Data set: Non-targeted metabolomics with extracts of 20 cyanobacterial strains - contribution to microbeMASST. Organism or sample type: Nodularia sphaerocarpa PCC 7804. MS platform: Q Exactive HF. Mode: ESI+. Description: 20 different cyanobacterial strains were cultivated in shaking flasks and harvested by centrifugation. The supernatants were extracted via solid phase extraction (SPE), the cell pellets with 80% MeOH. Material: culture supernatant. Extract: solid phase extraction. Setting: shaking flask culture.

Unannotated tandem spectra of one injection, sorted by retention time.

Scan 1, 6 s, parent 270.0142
73.0473 : 100
91.0581 : 73
112.9346 : 70
82.9815 : 66
93.8893 : 60

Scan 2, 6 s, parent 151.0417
151.0419 : 100
95.0861 : 73
100.9358 : 63
81.0704 : 59
69.0580 : 47
109.0653 : 45
109.1016 : 38
73.0475 : 37
123.0805 : 31
105.0705 : 30
82.0529 : 30
123.1171 : 28
75.0269 : 28
93.0706 : 26
75.0442 : 26
110.0800 : 24
93.0546 : 24
77.0235 : 23
107.0862 : 22

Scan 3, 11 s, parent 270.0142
91.0581 : 100
83.0532 : 90
268.0009 : 88
255.9594 : 86
55.9513 : 70

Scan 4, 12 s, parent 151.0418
151.0416 : 100
95.0858 : 85
81.0705 : 74
109.1016 : 59
109.0650 : 57
91.0577 : 54
100.9364 : 49
93.0549 : 49
69.0578 : 45
73.0472 : 40
123.0441 : 34
75.0446 : 33
86.0240 : 31
67.0547 : 28

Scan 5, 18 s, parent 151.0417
151.0414 : 100
95.0857 : 91
69.0578 : 71
100.9356 : 63
81.0705 : 62
93.0543 : 57
109.0648 : 54
109.1013 : 45
86.0239 : 43
133.0645 : 42
110.0796 : 39
123.0797 : 38
105.0701 : 34
75.0441 : 34
69.0452 : 29
109.0761 : 25

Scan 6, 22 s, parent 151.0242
151.0241 : 100
95.0858 : 44
109.0650 : 40
117.9660 : 35
123.0800 : 34
105.0702 : 29
81.0704 : 25
109.1009 : 23
95.0491 : 22
67.0549 : 21
107.0863 : 20
133.0658 : 18
57.9046 : 17

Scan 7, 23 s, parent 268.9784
268.9776 : 100
57.0706 : 2
93.1429 : 2
60.5818 : 2
114.6113 : 2
61.1109 : 2
62.3955 : 2
114.5132 : 2
57.8398 : 2

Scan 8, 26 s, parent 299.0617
299.0618 : 100
283.0289 : 25
285.0279 : 16
281.0536 : 12
73.0476 : 6
86.0959 : 5

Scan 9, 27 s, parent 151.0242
151.0244 : 100
95.0860 : 54
123.0808 : 42
81.0706 : 40
105.0704 : 35
67.0548 : 32
109.1013 : 31
109.0651 : 28
128.0198 : 18
89.0601 : 18
79.9837 : 16
123.1166 : 15
86.8795 : 15

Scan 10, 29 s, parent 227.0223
227.0215 : 100
86.0970 : 36
203.9386 : 33
69.0705 : 31
190.9865 : 30
216.8905 : 25
83.0863 : 19

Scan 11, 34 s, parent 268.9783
268.9780 : 100
169.1968 : 2
199.2031 : 2
53.9521 : 2
91.0566 : 2

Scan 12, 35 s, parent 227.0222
216.8909 : 100
86.0966 : 67
83.0858 : 61
210.9906 : 61
203.9393 : 48
69.0703 : 45
136.0218 : 39

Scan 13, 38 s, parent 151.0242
151.0243 : 100
95.0857 : 60
109.0649 : 41
123.0806 : 37
81.0704 : 35
105.0700 : 34
123.1170 : 27
109.1005 : 26
95.0492 : 21
128.0193 : 21
117.9663 : 18
74.9070 : 17
58.0577 : 16
51.0301 : 16
97.9683 : 15

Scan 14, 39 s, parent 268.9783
268.9778 : 100
266.9974 : 4
220.1754 : 3
254.9650 : 2
60.0902 : 2
186.0701 : 2

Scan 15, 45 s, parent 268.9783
268.9780 : 100
220.1826 : 5
245.8875 : 3
182.0595 : 2
103.0227 : 2

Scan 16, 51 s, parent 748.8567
90.9771 : 100
226.9516 : 64
158.9641 : 51
272.9443 : 42
204.9573 : 15
340.9315 : 8
303.3148 : 6
303.3496 : 4
408.9161 : 4
415.8075 : 3
179.9368 : 3
340.0119 : 2
202.8667 : 2

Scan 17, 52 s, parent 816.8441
90.9771 : 100
226.9517 : 81
158.9642 : 47
272.9440 : 40
217.8491 : 23
204.9569 : 16
408.9188 : 10
340.9299 : 10
303.3155 : 7
91.9703 : 5
354.3760 : 5
147.9097 : 5
558.8851 : 5
153.8414 : 5
658.8136 : 4
457.9863 : 4

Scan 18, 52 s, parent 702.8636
226.9515 : 100
90.9771 : 66
158.9641 : 57
362.9261 : 6
294.9385 : 3

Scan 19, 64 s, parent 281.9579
221.9546 : 100
61.0113 : 71
191.9556 : 8
221.8967 : 7
78.0138 : 7
176.9694 : 5
160.9381 : 3
267.9983 : 3
116.9660 : 3
221.9913 : 2
281.9578 : 2
73.0472 : 2

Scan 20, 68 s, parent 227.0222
227.0212 : 100
61.0113 : 69
150.9509 : 47
98.0967 : 45
167.0036 : 45
86.0968 : 37
224.2064 : 30
79.0219 : 28
168.9613 : 27
224.1823 : 27
69.0703 : 24
120.9416 : 22
59.9621 : 21

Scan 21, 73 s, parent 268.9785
268.9780 : 100
267.0027 : 3
61.0115 : 3
136.0615 : 3
90.8602 : 3
101.0004 : 3
222.8921 : 3
127.9517 : 3

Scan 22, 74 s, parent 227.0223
86.0968 : 100
222.0896 : 95
114.0916 : 57
69.0706 : 50
52.9941 : 49
54.9959 : 45

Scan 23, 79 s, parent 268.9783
268.9780 : 100
217.9335 : 17
121.1019 : 4
98.1014 : 3

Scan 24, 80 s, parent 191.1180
191.1179 : 100
61.0113 : 14
130.9819 : 13
178.9486 : 9
176.9700 : 7
116.9662 : 6
161.1071 : 6
57.0706 : 2
79.0218 : 2
167.9777 : 2
160.9384 : 2
90.9478 : 2
104.9506 : 1
176.0021 : 1
107.0850 : 1

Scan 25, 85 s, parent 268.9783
268.9780 : 100
217.9209 : 11
265.8951 : 4
121.1529 : 2

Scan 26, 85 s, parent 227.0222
227.0184 : 100
86.0965 : 36
114.0915 : 32
69.0705 : 19
210.9903 : 18
143.1179 : 17
101.9490 : 16
57.0704 : 15

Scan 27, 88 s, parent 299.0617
299.0612 : 100
283.0302 : 21
285.0280 : 17
165.0771 : 11
91.0579 : 6
143.0563 : 6

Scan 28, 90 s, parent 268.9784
268.9779 : 100
220.1887 : 9
143.6314 : 3
58.3335 : 3
66.3299 : 3
256.9280 : 3
64.4593 : 3
55.3403 : 2
79.1994 : 2

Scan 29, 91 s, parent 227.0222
227.0184 : 100
86.0969 : 50
114.0916 : 35
143.1175 : 24
203.9382 : 18
83.0860 : 16

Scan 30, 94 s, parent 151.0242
91.0578 : 100
73.0474 : 59
61.0112 : 11
151.0243 : 7
109.0650 : 5
95.0857 : 3
138.9511 : 3
75.0268 : 3
109.1014 : 3
81.0704 : 3
69.0706 : 3

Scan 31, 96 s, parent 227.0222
86.0972 : 100
203.9382 : 90
114.0916 : 78
224.1974 : 76

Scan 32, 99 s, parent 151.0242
91.0579 : 100
73.0474 : 69
61.0112 : 10
151.0244 : 9
95.0856 : 5
109.0653 : 5
105.0701 : 4
120.9406 : 3
107.0859 : 3
109.1014 : 3
75.0265 : 3
128.0198 : 3
140.0551 : 3
97.9508 : 2

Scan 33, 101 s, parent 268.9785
268.9777 : 100
224.1913 : 4
266.9982 : 4
250.2048 : 3
73.0472 : 3
91.0581 : 3
262.9522 : 3
72.9863 : 2
247.0084 : 2

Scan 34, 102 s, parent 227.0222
227.0216 : 100
86.0970 : 34
216.8905 : 34
68.9655 : 20

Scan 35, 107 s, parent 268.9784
268.9780 : 100
222.4396 : 4
56.8573 : 3
57.0707 : 3
55.1293 : 3
138.6961 : 2
106.6852 : 2
143.5844 : 2

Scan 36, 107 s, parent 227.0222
227.0183 : 100
86.0971 : 48
216.8917 : 28

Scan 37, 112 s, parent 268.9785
268.9777 : 100
220.1965 : 8
105.9586 : 3
97.6374 : 3
112.6629 : 3
103.3648 : 2
52.5663 : 2
65.6744 : 2
59.6048 : 2

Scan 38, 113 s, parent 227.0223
227.0189 : 100
86.0969 : 24
191.2055 : 18
55.0550 : 16
69.0708 : 14

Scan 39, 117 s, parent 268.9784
268.9780 : 100
224.1953 : 5
165.9277 : 3
58.9309 : 3

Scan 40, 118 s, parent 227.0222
227.0187 : 100
86.0969 : 32
222.8365 : 23
210.9909 : 18
216.8900 : 16
65.9886 : 13

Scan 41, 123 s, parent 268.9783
268.9778 : 100
224.2024 : 3
116.8384 : 3
86.9570 : 3

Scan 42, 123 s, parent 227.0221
86.0969 : 100
216.8906 : 65
69.0704 : 59
137.0058 : 54
56.9478 : 51
80.9959 : 48
51.9418 : 47
90.9774 : 46

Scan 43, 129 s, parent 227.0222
86.0969 : 100
220.2169 : 64
90.9768 : 61
220.1962 : 50
114.0917 : 38
69.0707 : 36
63.9989 : 31
81.0699 : 30

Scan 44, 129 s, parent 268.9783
268.9780 : 100
224.1928 : 3
53.9846 : 3
50.9520 : 2
253.9527 : 2
118.1067 : 2

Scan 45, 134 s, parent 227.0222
86.0969 : 100
69.0706 : 60
222.7774 : 55
216.8909 : 49
210.9927 : 44
161.0067 : 35

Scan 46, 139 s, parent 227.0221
227.0182 : 100
86.0966 : 29
224.1947 : 24
109.1253 : 16

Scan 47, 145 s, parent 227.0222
86.0968 : 100
216.8920 : 48
203.9375 : 41
160.1451 : 35
172.9711 : 32

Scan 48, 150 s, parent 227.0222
86.0971 : 100
203.9391 : 57
90.9769 : 41
216.8913 : 39
97.9914 : 34
107.0990 : 34
69.0701 : 32
135.0384 : 29

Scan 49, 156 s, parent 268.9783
268.9774 : 100
224.2036 : 4
71.9003 : 3
260.7919 : 3

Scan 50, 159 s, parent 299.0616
299.0617 : 100
283.0302 : 18
285.0280 : 13
281.0515 : 10
185.1126 : 5
139.1020 : 5

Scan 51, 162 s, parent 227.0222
220.2044 : 100
86.0968 : 77
90.9772 : 39
210.9908 : 36
79.9007 : 36
94.9821 : 33
